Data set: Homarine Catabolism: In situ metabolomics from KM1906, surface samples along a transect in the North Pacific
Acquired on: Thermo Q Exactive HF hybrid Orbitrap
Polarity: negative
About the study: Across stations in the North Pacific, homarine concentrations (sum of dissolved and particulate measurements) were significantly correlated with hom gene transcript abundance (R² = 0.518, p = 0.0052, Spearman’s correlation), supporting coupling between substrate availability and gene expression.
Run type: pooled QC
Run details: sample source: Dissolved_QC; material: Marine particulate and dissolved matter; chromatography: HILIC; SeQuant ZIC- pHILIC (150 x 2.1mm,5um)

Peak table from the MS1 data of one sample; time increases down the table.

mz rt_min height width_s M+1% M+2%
135.044 9.93 4.3e4 8 - -
179.997 9.94 7.5e4 11 - -
205.071 9.96 1.3e5 89 - -
62.012 9.96 5.8e4 9 - -
112.998 9.96 5.4e4 6 - -
68.024 9.96 4.5e4 7 - -
273.883 9.97 5.7e4 40 - -
414.876 9.97 5.5e4 8 - -
168.050 9.97 4.8e4 7 - -
212.017 10.00 9.4e4 49 - -
146.965 10.00 6.7e4 36 - -
107.043 10.02 9.9e4 13 - -
212.132 10.02 9.3e4 89 - -
239.140 10.02 7.5e4 68 - -
103.998 10.02 7.4e4 10 - -
156.951 10.02 5.2e4 24 - -
65.013 10.03 2.1e5 5 - -
145.051 10.03 1.8e5 4 - -
68.013 10.03 1.8e5 5 - -
148.051 10.03 1.7e5 14 - -
82.029 10.03 1.6e5 11 - -
92.024 10.03 1.5e5 5 - -
86.024 10.03 1.5e5 6 - -
134.035 10.03 1.5e5 7 - -
82.040 10.03 1.4e5 4 - -
157.051 10.03 1.3e5 5 - -
110.035 10.03 1.2e5 7 - -
81.045 10.03 1.1e5 13 - -
65.997 10.03 1.0e5 5 - -
111.055 10.03 9.1e4 8 - -
111.019 10.03 8.4e4 8 - -
137.035 10.03 7.7e4 22 - -
162.067 10.03 7.6e4 6 - -
108.019 10.03 7.3e4 6 - -
93.008 10.03 7.3e4 9 - -
184.937 10.03 4.7e4 12 - -
78.966 10.05 1.6e5 20 - -
201.077 10.05 1.2e5 68 - -
151.039 10.05 5.8e4 27 - -
380.863 10.05 4.9e4 19 - -
196.903 10.06 7.0e4 36 - -
128.034 10.06 5.5e4 7 - -
117.055 10.06 4.2e4 11 - -
116.079 10.06 3.9e4 7 - -
227.285 10.08 8.0e4 78 - -
185.154 10.08 7.0e4 22 - -
114.019 10.10 8.4e4 20 - -
283.630 10.10 4.9e4 13 - -
145.051 10.11 2.6e5 6 - -
189.077 10.11 2.0e5 115 - -
121.051 10.11 1.7e5 4 - -
163.062 10.11 1.6e5 6 - -
118.040 10.11 1.5e5 16 - -
123.055 10.11 1.4e5 9 - -
186.078 10.11 9.9e4 9 - -
95.024 10.11 8.2e4 11 - -
143.071 10.11 7.1e4 26 - -
138.066 10.11 6.5e4 12 - -
391.909 10.11 5.2e4 16 - -
94.997 10.11 5.0e4 52 - -
206.950 10.13 4.5e4 16 - -
79.956 10.14 8.4e4 24 - -
157.011 10.14 7.3e4 150 - -
203.092 10.16 1.5e5 69 - -
181.071 10.16 5.8e4 12 - -
127.075 10.16 5.1e4 7 - -
61.998 10.17 1.9e5 75 - -
118.050 10.17 6.4e4 14 - -
246.016 10.17 5.8e4 13 - -
112.998 10.17 5.7e4 15 - -
184.967 10.17 5.6e4 46 - -
116.034 10.17 3.9e4 8 - -
127.025 10.19 9.0e4 14 - -
135.029 10.19 6.1e4 12 - -
168.050 10.19 5.5e4 22 - -
61.036 10.19 5.1e4 19 - -
63.961 10.19 4.5e4 12 - -
192.911 10.21 8.0e4 74 - -
135.044 10.21 5.2e4 24 - -
215.082 10.21 4.5e4 9 - -
61.017 10.22 1.3e5 6 - -
168.024 10.22 7.8e4 17 - -
133.013 10.22 4.6e4 19 - -
216.030 10.22 4.0e4 7 - -
88.987 10.24 6.0e4 22 - -
132.867 10.24 4.1e4 10 - -
120.056 10.25 2.4e5 5 - -
157.051 10.25 2.3e5 6 - -
131.035 10.25 2.3e5 6 - -
121.051 10.25 2.1e5 5 - -
105.045 10.25 2.0e5 4 - -
118.040 10.25 1.7e5 5 - -
136.051 10.25 1.5e5 5 - -
116.006 10.25 1.1e5 22 - -
186.078 10.25 1.0e5 8 - -
162.067 10.25 8.6e4 11 - -
110.035 10.25 5.9e4 8 - -
93.008 10.25 5.2e4 14 - -
119.024 10.25 5.0e4 6 - -
111.055 10.25 4.4e4 7 - -
